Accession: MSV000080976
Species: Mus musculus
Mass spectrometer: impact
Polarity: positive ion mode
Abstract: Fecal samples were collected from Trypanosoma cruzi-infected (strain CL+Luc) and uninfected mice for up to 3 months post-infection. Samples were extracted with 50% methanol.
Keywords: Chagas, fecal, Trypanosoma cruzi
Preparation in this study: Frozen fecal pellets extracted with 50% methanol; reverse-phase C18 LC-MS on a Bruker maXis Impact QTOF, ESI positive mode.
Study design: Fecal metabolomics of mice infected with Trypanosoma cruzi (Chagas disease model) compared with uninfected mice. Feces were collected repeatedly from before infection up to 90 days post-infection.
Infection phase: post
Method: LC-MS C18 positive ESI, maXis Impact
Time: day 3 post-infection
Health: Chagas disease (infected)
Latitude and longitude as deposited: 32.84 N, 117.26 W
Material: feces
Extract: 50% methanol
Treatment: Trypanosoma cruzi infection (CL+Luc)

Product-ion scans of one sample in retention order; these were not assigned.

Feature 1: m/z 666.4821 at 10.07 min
vs, > 60 %: 663.4484 / 663.1984 / 117.0961. s, 25–60 %: 663.7023 / 662.9453 / 563.3784 / 505.3351 / 447.2935 / 391.2328 / 389.2540 / 233.1771 / 175.1376 / 115.0804 / 99.0857.

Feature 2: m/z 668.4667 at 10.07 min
vs, > 60 %: 505.3398 / 447.2954 / 389.2536 / 233.1784 / 175.1369 / 157.1259 / 117.0950. s, 25–60 %: 621.4218 / 563.3744 / 468.3064 / 446.2894 / 439.2798 / 438.2900 / 99.0857.

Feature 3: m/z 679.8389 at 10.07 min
vs, > 60 %: 678.1169 / 677.7821 / 677.4491 / 505.3373 / 447.2929 / 175.1372 / 117.0959. s, 25–60 %: 621.4161 / 609.3813 / 563.3745 / 389.2526 / 377.2173 / 233.1785 / 157.1268.

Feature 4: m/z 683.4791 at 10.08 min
vs, > 60 %: 679.4598 / 505.3357 / 447.2935 / 389.2526 / 175.1372 / 117.0959. s, 25–60 %: 667.4263 / 621.4172 / 563.3745 / 519.3329 / 438.2928 / 432.2734 / 186.1262 / 133.0914.

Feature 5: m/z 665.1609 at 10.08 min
vs, > 60 %: 663.4504 / 663.1993 / 662.9490. s, 25–60 %: 663.1108 / 621.4187 / 505.3326 / 447.2948 / 389.2535 / 175.1368 / 117.0950. m, 5–25 %: 563.3762 / 439.2814 / 313.2026 / 233.1790.

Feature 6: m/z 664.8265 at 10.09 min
vs, > 60 %: 663.1984 / 662.9455. s, 25–60 %: 662.7746 / 621.4200 / 563.3751 / 505.3326 / 447.2948 / 389.2540 / 175.1371 / 157.1250 / 117.0960 / 87.0505. m, 5–25 %: 663.1071 / 99.0855.

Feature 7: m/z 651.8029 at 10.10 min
vs, > 60 %: 175.1369 / 117.0958. s, 25–60 %: 637.4188 / 621.4241 / 563.3810 / 521.3283 / 505.3377 / 463.2908 / 447.2960 / 446.2836 / 417.2675 / 389.2529 / 157.1266 / 115.0797.

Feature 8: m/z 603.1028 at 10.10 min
vs, > 60 %: 549.3619 / 505.3352 / 447.2947 / 433.2787 / 117.0943. s, 25–60 %: 563.3786 / 518.3474 / 491.3196 / 431.2820 / 389.2531 / 375.2411 / 313.2034 / 175.1361 / 157.1250.

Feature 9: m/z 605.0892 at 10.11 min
vs, > 60 %: 603.4095 / 563.3779 / 505.3373 / 447.2945 / 117.0960. s, 25–60 %: 549.3635 / 518.8430 / 438.2943 / 433.2794 / 431.2824 / 389.2526 / 371.2442 / 175.1360 / 87.0492.

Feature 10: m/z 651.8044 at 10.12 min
vs, > 60 %: 621.4161 / 505.3353 / 447.2955 / 389.2542 / 175.1366 / 117.0957 / 87.0500. s, 25–60 %: 637.4128 / 579.3709 / 563.3751 / 463.2898 / 446.2893 / 405.2474 / 233.1785.

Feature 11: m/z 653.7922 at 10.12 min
vs, > 60 %: 652.1902 / 621.4200 / 505.3344 / 447.2932 / 389.2539 / 175.1357 / 117.0963. s, 25–60 %: 651.9384 / 579.3709 / 563.3784 / 467.3149 / 417.2643 / 405.2477 / 388.2473.

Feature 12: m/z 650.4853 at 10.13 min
vs, > 60 %: 621.4197 / 563.3779 / 505.3375 / 447.2917 / 389.2532 / 175.1371 / 117.0960. s, 25–60 %: 648.4432 / 637.4114 / 521.3300 / 463.2896 / 405.2483 / 186.1291 / 115.0793.

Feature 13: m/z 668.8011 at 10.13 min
vs, > 60 %: 505.3362 / 447.2926 / 389.2531 / 175.1361 / 117.0957. s, 25–60 %: 621.4194 / 563.3754 / 497.3205 / 439.2804 / 438.2879 / 410.2618 / 409.2682 / 133.0903 / 115.0806.

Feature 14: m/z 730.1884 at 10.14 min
vs, > 60 %: 233.1774 / 175.1363 / 157.1273 / 117.0964. s, 25–60 %: 727.9797 / 727.4708 / 727.1508 / 726.8158 / 679.4598 / 563.3699 / 133.0893 / 115.0805 / 99.0854 / 87.0479.

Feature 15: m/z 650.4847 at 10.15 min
vs, > 60 %: 621.4175 / 563.3762 / 505.3346 / 447.2928 / 389.2543 / 175.1373 / 117.0954. s, 25–60 %: 637.4145 / 579.3754 / 521.3329 / 417.2652 / 405.2488 / 347.2068 / 157.1254.

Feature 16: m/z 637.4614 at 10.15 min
vs, > 60 %: 635.4196 / 635.1735 / 621.4197 / 593.3883 / 563.3795 / 505.3320 / 447.2965 / 419.2668 / 389.2547 / 233.1764 / 175.1374 / 117.0956. s, 25–60 %: 634.9183 / 477.3049.

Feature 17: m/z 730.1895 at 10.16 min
vs, > 60 %: 175.1370 / 117.0956 / 99.0847. s, 25–60 %: 727.4857 / 726.8143 / 726.4807 / 679.4616 / 621.4202 / 447.2928 / 389.2454 / 233.1736 / 157.1254 / 133.0913 / 115.0801.

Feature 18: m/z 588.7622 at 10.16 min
vs, > 60 %: 563.3799 / 505.3363 / 447.2949 / 438.2933 / 389.2553. s, 25–60 %: 506.3424 / 467.8122 / 467.3163 / 448.2975 / 409.2690 / 351.2286 / 313.2020 / 175.1380 / 117.0954.

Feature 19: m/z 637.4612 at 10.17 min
vs, > 60 %: 563.3826 / 505.3363 / 477.3048 / 447.2960 / 117.0964. s, 25–60 %: 635.1691 / 621.4202 / 593.3891 / 535.3489 / 453.2917 / 419.2671 / 389.2538 / 175.1375 / 115.0805.

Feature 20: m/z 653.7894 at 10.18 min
vs, > 60 %: 652.1902 / 651.9393 / 621.4202 / 505.3334 / 447.2938 / 389.2557 / 175.1360 / 117.0957. s, 25–60 %: 637.4179 / 563.3770 / 475.3110 / 438.2899 / 417.2683 / 313.2026.

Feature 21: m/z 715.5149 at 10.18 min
vs, > 60 %: 175.1364 / 117.0959. s, 25–60 %: 712.1446 / 621.4171 / 563.3788 / 505.3392 / 447.2953 / 431.2825 / 389.2518 / 233.1781 / 157.1263 / 133.0901 / 115.0801 / 89.0652.

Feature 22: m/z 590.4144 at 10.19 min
vs, > 60 %: 587.5533. s, 25–60 %: 588.5544 / 563.3780 / 505.3371 / 447.2949 / 389.2548 / 313.2012 / 117.0958. m, 5–25 %: 467.3115 / 438.2913 / 380.2499 / 371.2452 / 351.2265 / 175.1384.

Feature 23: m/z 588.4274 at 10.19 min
vs, > 60 %: 447.2964 / 389.2561. s, 25–60 %: 563.3806 / 505.3367 / 438.2933 / 409.2643 / 313.2021 / 117.0961. m, 5–25 %: 564.3756 / 525.3569 / 496.3316 / 380.2467 / 371.2443 / 184.8942.

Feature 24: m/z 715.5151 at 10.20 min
vs, > 60 %: 175.1372 / 117.0957. s, 25–60 %: 711.4524 / 679.4609 / 653.4100 / 621.4212 / 563.3759 / 505.3360 / 447.2963 / 233.1764 / 177.1172 / 157.1279 / 115.0804 / 99.0848.

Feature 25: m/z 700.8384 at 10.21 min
vs, > 60 %: 175.1364 / 117.0952. s, 25–60 %: 698.4594 / 697.7955 / 563.3759 / 157.1273 / 133.0906 / 99.0850. m, 5–25 %: 697.4732 / 679.4579 / 621.4199 / 505.3370 / 233.1806 / 115.0810.

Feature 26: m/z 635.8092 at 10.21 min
vs, > 60 %: 621.4189 / 563.3759 / 535.3488 / 505.3367 / 477.3052 / 447.2933 / 389.2547 / 361.2198 / 175.1366 / 117.0964. s, 25–60 %: 593.3865 / 419.2608 / 233.1792 / 157.1262.

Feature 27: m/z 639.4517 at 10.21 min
vs, > 60 %: 621.4224 / 563.3762 / 505.3368 / 447.2948 / 389.2542 / 117.0958. s, 25–60 %: 637.1844 / 593.3895 / 477.3012 / 438.2904 / 395.2554 / 380.2487 / 313.2044 / 175.1374.

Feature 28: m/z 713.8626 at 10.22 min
vs, > 60 %: 711.4687 / 710.9808 / 710.7287 / 117.0956. s, 25–60 %: 712.1353 / 711.8050 / 710.4796 / 679.4629 / 621.4191 / 233.1798 / 175.1378 / 157.1271 / 133.0902 / 99.0865.

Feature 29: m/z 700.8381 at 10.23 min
vs, > 60 %: 447.2935 / 175.1372 / 157.1269 / 117.0961. s, 25–60 %: 679.4612 / 621.4165 / 563.3749 / 505.3374 / 490.3178 / 432.2734 / 389.2531 / 233.1804 / 115.0799 / 99.0854.

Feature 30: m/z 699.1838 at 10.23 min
vs, > 60 %: 697.1316 / 175.1377 / 157.1260 / 117.0954 / 99.0852. s, 25–60 %: 697.4672 / 696.7923 / 679.4652 / 621.4202 / 505.3343 / 432.2707 / 389.2520 / 233.1782 / 115.0811.
